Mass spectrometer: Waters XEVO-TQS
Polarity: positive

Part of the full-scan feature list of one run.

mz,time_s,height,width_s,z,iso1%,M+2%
712.486,10,3.0e7,8,-,-,-
536.013,11,2.7e7,11,-,-,-
686.819,14,2.8e7,9,-,-,-
834.290,17,3.3e7,69,-,-,-
686.883,18,2.8e7,8,-,-,-
714.854,22,3.0e7,9,-,-,-
612.377,23,3.0e7,26,-,-,-
239.882,23,2.9e7,16,-,-,-
686.755,23,2.8e7,8,-,-,-
709.221,25,3.4e7,22,-,-,-
239.946,26,2.7e7,7,-,-,-
686.627,32,2.9e7,30,-,-,-
715.046,33,3.0e7,13,-,-,-
714.982,33,2.9e7,9,-,-,-
686.819,34,3.0e7,15,-,-,-
459.775,37,3.2e7,31,-,-,-
239.946,37,2.6e7,9,-,-,-
487.685,38,3.4e7,59,-,-,-
834.354,39,2.7e7,25,-,-,-
734.184,41,3.0e7,22,-,-,-
714.726,49,2.9e7,24,-,-,-
609.369,50,3.2e7,27,-,-,-
714.854,51,2.8e7,31,-,-,-
459.775,54,3.2e7,14,-,-,-
326.433,54,2.9e7,14,-,-,-
760.683,54,2.9e7,16,-,-,-
760.491,55,3.3e7,62,-,-,-
714.982,55,2.9e7,19,-,-,-
239.946,61,3.0e7,15,-,-,-
686.627,64,2.7e7,10,-,-,-
760.555,66,3.0e7,8,-,-,-
834.354,66,2.8e7,10,-,-,-
694.500,69,3.0e7,30,-,-,-
709.221,71,3.0e7,14,-,-,-
686.755,71,2.9e7,9,-,-,-
240.394,72,3.1e7,33,-,-,-
734.184,72,3.1e7,7,-,-,-
487.749,72,2.7e7,10,-,-,-
326.433,73,2.9e7,13,-,-,-
239.946,78,3.0e7,15,-,-,-
760.235,81,3.3e7,5,-,-,-
452.734,85,1.3e8,19,-,-,-
453.246,85,1.3e8,19,-,-,-
453.182,85,1.3e8,21,-,-,-
453.118,85,1.3e8,21,-,-,-
452.670,85,1.3e8,18,-,-,-
453.054,85,1.3e8,21,-,-,-
452.990,85,1.3e8,21,-,-,-
452.926,85,1.3e8,21,-,-,-
452.862,85,1.3e8,19,-,-,-
452.798,85,1.3e8,19,-,-,-
453.438,86,1.3e8,14,-,-,-
453.374,86,1.3e8,16,-,-,-
453.310,86,1.3e8,18,-,-,-
452.542,86,1.3e8,16,-,-,-
452.606,86,1.3e8,18,-,-,-
452.478,86,1.3e8,8,-,-,-
453.502,86,1.3e8,7,-,-,-
415.094,86,1.3e8,6,-,-,-
415.030,86,1.3e8,6,-,-,-
415.158,86,1.2e8,6,-,-,-
414.966,86,1.2e8,7,-,-,-
149.100,86,1.2e8,16,-,-,-
415.222,86,1.2e8,6,-,-,-
414.902,86,1.2e8,6,-,-,-
148.908,86,1.2e8,15,-,-,-
415.286,86,1.2e8,6,-,-,-
148.972,86,1.2e8,18,-,-,-
149.036,86,1.2e8,15,-,-,-
414.838,86,1.2e8,6,-,-,-
148.844,86,1.2e8,15,-,-,-
149.164,86,1.1e8,16,-,-,-
453.566,86,1.1e8,6,-,-,-
414.774,86,1.1e8,6,-,-,-
148.780,86,1.1e8,19,-,-,-
414.710,86,1.0e8,6,-,-,-
453.630,86,1.0e8,6,-,-,-
149.228,86,1.0e8,17,-,-,-
148.652,86,9.9e7,16,-,-,-
453.694,86,9.9e7,6,-,-,-
148.716,86,9.7e7,15,-,-,-
414.646,86,9.7e7,6,-,-,-
415.350,86,9.7e7,6,-,-,-
454.078,86,9.7e7,6,-,-,-
453.758,86,9.6e7,7,-,-,-
454.142,86,9.4e7,6,-,-,-
453.886,86,9.3e7,7,-,-,-
454.014,86,9.1e7,7,-,-,-
453.822,86,9.1e7,6,-,-,-
453.950,86,8.9e7,6,-,-,-
148.588,86,8.9e7,17,-,-,-
414.582,86,8.6e7,6,-,-,-
149.292,86,8.5e7,17,-,-,-
454.206,86,8.4e7,7,-,-,-
148.524,86,8.4e7,15,-,-,-
415.414,86,8.3e7,6,-,-,-
454.270,86,7.7e7,7,-,-,-
452.414,86,7.3e7,7,-,-,-
454.334,86,7.1e7,7,-,-,-
415.478,86,6.9e7,5,-,-,-
454.398,86,6.0e7,9,-,-,-
454.462,86,5.6e7,7,-,-,-
149.356,86,5.4e7,14,-,-,-
686.307,86,4.3e7,10,-,-,-
611.481,86,4.1e7,8,-,-,-
148.460,86,4.1e7,19,-,-,-
611.993,86,3.9e7,8,-,-,-
760.171,87,3.7e7,10,-,-,-
515.850,88,4.2e7,71,-,-,-
513.737,89,4.2e7,74,-,-,-
334.692,90,5.4e7,13,-,-,-
240.394,90,4.9e7,11,-,-,-
240.266,90,4.8e7,13,-,-,-
240.330,90,4.7e7,13,-,-,-
240.010,90,4.6e7,11,-,-,-
240.458,90,4.2e7,9,-,-,-
305.692,90,4.0e7,10,-,-,-
239.818,90,3.8e7,8,-,-,-
240.138,91,4.7e7,10,-,-,-
239.946,91,4.6e7,11,-,-,-
362.666,91,4.4e7,11,-,-,-
388.208,91,2.7e7,6,-,-,-
388.464,91,2.5e7,5,-,-,-
388.080,93,2.7e7,5,-,-,-
327.138,93,2.5e7,5,-,-,-
240.074,94,4.6e7,13,-,-,-
239.882,94,3.8e7,10,-,-,-
240.522,94,3.5e7,8,-,-,-
734.120,95,3.9e7,82,-,-,-
331.555,95,3.3e7,9,-,-,-
733.800,96,5.1e7,99,-,-,-
733.864,96,4.8e7,104,-,-,-
733.992,96,4.6e7,96,-,-,-
734.184,96,3.9e7,53,-,-,-
734.248,96,3.1e7,7,-,-,-
834.290,112,3.4e7,74,-,-,-
833.586,113,4.1e7,101,-,-,-
831.410,113,3.6e7,70,-,-,-
834.994,113,2.2e7,5,-,-,-
834.674,114,2.7e7,17,-,-,-
334.499,114,2.5e7,5,-,-,-
834.930,114,2.3e7,10,-,-,-
833.202,115,4.1e7,103,-,-,-
694.500,115,3.2e7,37,-,-,-
694.628,115,2.5e7,9,-,-,-
831.346,115,2.3e7,9,-,-,-
760.875,117,2.8e7,32,-,-,-
761.131,117,2.5e7,10,-,-,-
687.139,117,2.4e7,9,-,-,-
730.152,118,5.5e7,82,-,-,-
833.458,118,4.5e7,101,-,-,-
833.394,118,4.4e7,106,-,-,-
833.778,118,4.2e7,99,-,-,-
834.098,118,3.9e7,95,-,-,-
760.747,118,2.8e7,39,-,-,-
834.866,118,2.6e7,11,-,-,-
761.195,118,2.4e7,15,-,-,-
833.010,119,4.8e7,105,-,-,-
833.138,119,4.3e7,106,-,-,-
750.890,119,3.7e7,33,-,-,-
750.826,119,3.7e7,37,-,-,-
834.226,119,3.6e7,77,-,-,-
751.210,119,3.3e7,30,-,-,-
751.274,119,3.3e7,25,-,-,-
750.506,119,2.8e7,23,-,-,-
734.056,120,4.2e7,87,-,-,-
751.018,120,4.2e7,33,-,-,-
750.954,120,3.9e7,33,-,-,-
834.354,120,3.3e7,42,-,-,-
714.982,120,3.3e7,18,-,-,-
714.726,120,3.1e7,22,-,-,-
734.248,120,3.0e7,25,-,-,-
715.046,120,2.9e7,14,-,-,-
751.338,120,2.8e7,21,-,-,-
833.650,121,4.2e7,103,-,-,-
833.842,121,4.2e7,101,-,-,-
686.883,121,3.1e7,29,-,-,-
760.555,121,3.1e7,38,-,-,-
712.486,121,3.0e7,35,-,-,-
760.811,121,2.9e7,30,-,-,-
834.482,121,2.7e7,29,-,-,-
686.819,121,2.7e7,26,-,-,-
833.522,122,4.4e7,98,-,-,-
833.714,122,4.2e7,107,-,-,-
751.082,122,3.8e7,32,-,-,-
750.634,122,3.8e7,27,-,-,-
750.762,122,3.7e7,31,-,-,-
751.146,122,3.3e7,27,-,-,-
686.627,122,3.0e7,61,-,-,-
692.259,122,2.6e7,16,-,-,-
714.918,123,3.1e7,30,-,-,-
687.075,123,2.9e7,27,-,-,-
715.110,123,2.9e7,14,-,-,-
760.619,123,2.9e7,29,-,-,-
714.790,123,2.8e7,23,-,-,-
714.662,123,2.7e7,13,-,-,-
714.598,123,2.7e7,14,-,-,-
714.534,123,2.6e7,11,-,-,-
536.077,123,2.6e7,15,-,-,-
686.755,125,3.3e7,30,-,-,-
750.570,125,3.0e7,24,-,-,-
834.610,125,2.6e7,16,-,-,-
733.928,126,4.6e7,98,-,-,-
515.850,126,4.3e7,79,-,-,-
750.698,126,3.5e7,26,-,-,-
834.418,126,3.0e7,38,-,-,-
834.546,126,2.6e7,24,-,-,-
760.299,127,4.1e7,107,-,-,-
833.330,127,4.0e7,101,-,-,-
751.402,127,2.7e7,13,-,-,-
712.422,128,3.9e7,97,-,-,-
487.749,128,3.2e7,16,-,-,-
515.914,128,3.0e7,11,-,-,-
760.683,128,2.7e7,37,-,-,-
487.621,129,5.0e7,91,-,-,-
833.970,129,4.3e7,99,-,-,-
757.355,129,3.3e7,67,-,-,-
694.436,130,4.0e7,82,-,-,-
459.775,130,3.5e7,51,-,-,-
709.221,130,3.2e7,43,-,-,-
686.691,131,2.9e7,46,-,-,-
609.369,133,3.0e7,30,-,-,-
687.011,133,2.7e7,31,-,-,-
834.162,134,3.6e7,85,-,-,-
612.377,134,2.7e7,24,-,-,-
694.564,135,2.9e7,32,-,-,-
686.947,135,2.8e7,35,-,-,-
388.336,136,2.7e7,5,-,-,-
326.433,137,3.4e7,38,-,-,-
327.330,137,2.8e7,30,-,-,-
388.080,137,2.7e7,7,-,-,-
388.400,138,3.0e7,7,-,-,-
239.818,143,3.0e7,7,-,-,-
331.555,143,2.9e7,11,-,-,-
609.369,145,2.8e7,11,-,-,-
239.882,146,3.5e7,27,-,-,-
612.377,147,2.6e7,7,-,-,-
359.594,149,5.5e7,42,-,-,-
305.692,150,2.9e7,5,-,-,-
834.354,152,2.8e7,15,-,-,-
709.221,161,3.1e7,18,-,-,-
694.500,162,3.2e7,24,-,-,-
734.184,166,2.9e7,21,-,-,-
686.435,179,4.5e7,99,-,-,-
760.427,179,3.5e7,85,-,-,-
833.074,182,4.9e7,107,-,-,-
760.363,183,4.1e7,94,-,-,-
239.882,183,3.7e7,7,-,-,-
686.563,184,3.5e7,87,-,-,-
833.266,186,4.4e7,97,-,-,-
831.538,190,5.7e7,105,-,-,-
831.474,190,5.2e7,104,-,-,-
831.410,190,4.8e7,23,-,-,-
833.906,190,4.4e7,103,-,-,-
362.666,190,3.8e7,63,-,-,-
536.013,191,6.6e7,47,-,-,-
609.369,191,5.6e7,68,-,-,-
240.394,191,4.5e7,70,-,-,-
831.346,191,4.0e7,8,-,-,-
831.602,193,5.9e7,107,-,-,-
326.946,193,4.2e7,107,-,-,-
327.138,193,4.0e7,95,-,-,-
326.690,194,4.3e7,106,-,-,-
327.010,194,4.3e7,109,-,-,-
326.882,194,4.2e7,109,-,-,-
327.074,194,4.1e7,109,-,-,-
327.202,194,4.1e7,109,-,-,-
326.818,194,4.1e7,109,-,-,-
535.949,195,6.4e7,48,-,-,-
359.594,195,6.0e7,16,-,-,-
535.821,196,6.7e7,47,-,-,-
535.565,196,5.0e7,39,-,-,-
240.266,196,5.0e7,72,-,-,-
612.441,196,4.9e7,46,-,-,-
240.138,196,4.7e7,67,-,-,-
240.330,196,4.6e7,67,-,-,-
239.882,196,4.1e7,7,-,-,-
326.754,196,3.8e7,109,-,-,-
535.629,198,5.6e7,40,-,-,-
240.074,198,4.9e7,71,-,-,-
240.202,198,4.8e7,71,-,-,-
239.946,198,4.3e7,58,-,-,-
612.377,199,5.2e7,65,-,-,-
240.010,199,4.5e7,66,-,-,-
487.685,200,4.2e7,86,-,-,-
536.077,201,6.7e7,43,-,-,-
535.757,201,6.5e7,46,-,-,-
535.885,201,6.4e7,48,-,-,-
827.826,202,9.5e7,8,-,-,-
827.762,202,9.3e7,8,-,-,-
827.634,202,8.4e7,8,-,-,-
828.210,202,7.7e7,7,-,-,-
136.104,202,7.4e7,6,-,-,-
136.232,202,7.1e7,6,-,-,-
827.506,202,7.1e7,8,-,-,-
136.040,202,7.0e7,6,-,-,-
135.975,202,7.0e7,5,-,-,-
135.911,202,6.7e7,6,-,-,-
135.847,202,6.7e7,5,-,-,-
135.783,202,6.5e7,5,-,-,-
828.402,202,6.5e7,7,-,-,-
135.719,202,6.4e7,5,-,-,-
536.205,202,6.2e7,42,-,-,-
135.655,202,6.1e7,5,-,-,-
536.269,202,5.4e7,42,-,-,-
513.737,202,4.6e7,89,-,-,-
827.890,203,9.3e7,8,-,-,-
827.954,203,9.3e7,8,-,-,-
828.018,203,9.2e7,8,-,-,-
828.082,203,9.0e7,8,-,-,-
827.698,203,8.9e7,8,-,-,-
827.570,203,8.3e7,7,-,-,-
828.146,203,8.3e7,8,-,-,-
828.274,203,7.2e7,7,-,-,-
828.338,203,6.8e7,6,-,-,-
827.442,203,6.3e7,5,-,-,-
536.141,203,6.3e7,46,-,-,-
535.693,203,5.9e7,42,-,-,-
612.313,203,5.8e7,68,-,-,-
828.466,203,5.7e7,5,-,-,-
535.501,203,4.7e7,31,-,-,-
536.333,204,5.0e7,38,-,-,-
536.397,204,4.8e7,30,-,-,-
612.505,204,4.4e7,37,-,-,-
536.461,204,4.2e7,29,-,-,-
751.594,206,1.3e8,8,-,-,-
751.658,206,1.3e8,9,-,-,-
751.722,206,1.3e8,9,-,-,-
751.786,206,1.3e8,9,-,-,-
751.850,206,1.3e8,9,-,-,-
751.914,206,1.3e8,9,-,-,-
751.978,206,1.3e8,9,-,-,-
752.042,206,1.3e8,9,-,-,-
752.106,206,1.3e8,9,-,-,-
752.170,206,1.3e8,9,-,-,-
752.298,206,1.3e8,7,-,-,-
752.362,206,1.3e8,7,-,-,-
752.426,206,1.3e8,7,-,-,-
751.530,206,1.3e8,8,-,-,-
752.234,206,1.3e8,8,-,-,-
753.194,207,1.3e8,6,-,-,-
753.258,207,1.3e8,6,-,-,-
751.402,207,1.3e8,6,-,-,-
753.130,207,1.3e8,6,-,-,-
158.319,207,1.3e8,5,-,-,-
158.255,207,1.3e8,5,-,-,-
158.127,207,1.3e8,5,-,-,-
158.063,207,1.3e8,5,-,-,-
753.066,207,1.3e8,6,-,-,-
751.466,207,1.3e8,7,-,-,-
752.490,207,1.3e8,6,-,-,-
752.554,207,1.3e8,7,-,-,-
752.618,207,1.3e8,7,-,-,-
752.682,207,1.3e8,6,-,-,-
752.746,207,1.3e8,6,-,-,-
752.810,207,1.3e8,6,-,-,-
752.874,207,1.3e8,6,-,-,-
752.938,207,1.3e8,6,-,-,-
753.002,207,1.3e8,6,-,-,-
753.322,207,1.3e8,5,-,-,-
753.386,207,1.3e8,5,-,-,-
753.450,207,9.4e7,5,-,-,-
753.514,207,9.1e7,5,-,-,-
751.338,208,1.3e8,5,-,-,-
686.435,210,4.2e7,25,-,-,-
715.110,211,1.3e8,40,-,-,-
715.046,211,1.3e8,40,-,-,-
714.982,211,1.3e8,41,-,-,-
714.918,211,1.3e8,41,-,-,-
714.790,211,1.3e8,41,-,-,-
714.726,211,1.3e8,39,-,-,-
714.598,211,1.3e8,39,-,-,-
714.854,211,1.3e8,40,-,-,-
733.352,211,7.7e7,19,-,-,-
733.416,211,6.5e7,18,-,-,-
715.238,212,1.3e8,32,-,-,-
715.174,212,1.3e8,33,-,-,-
714.662,212,1.3e8,40,-,-,-
714.534,212,1.3e8,34,-,-,-
714.470,212,1.3e8,33,-,-,-
686.499,212,3.4e7,16,-,-,-
715.366,214,1.3e8,27,-,-,-
715.302,214,1.3e8,30,-,-,-
715.622,214,1.3e8,20,-,-,-
715.878,214,1.3e8,20,-,-,-
715.686,214,1.3e8,22,-,-,-
715.814,214,1.2e8,20,-,-,-
715.750,214,1.2e8,20,-,-,-
715.942,214,1.2e8,20,-,-,-
716.006,214,1.2e8,20,-,-,-
716.070,214,1.1e8,19,-,-,-
716.198,214,9.5e7,18,-,-,-
716.262,214,8.1e7,18,-,-,-
714.278,214,7.2e7,23,-,-,-
716.326,214,7.2e7,18,-,-,-
716.454,214,5.2e7,14,-,-,-
362.666,214,4.6e7,7,-,-,-
716.518,214,4.4e7,9,-,-,-
714.406,215,1.3e8,31,-,-,-
715.430,215,1.3e8,22,-,-,-
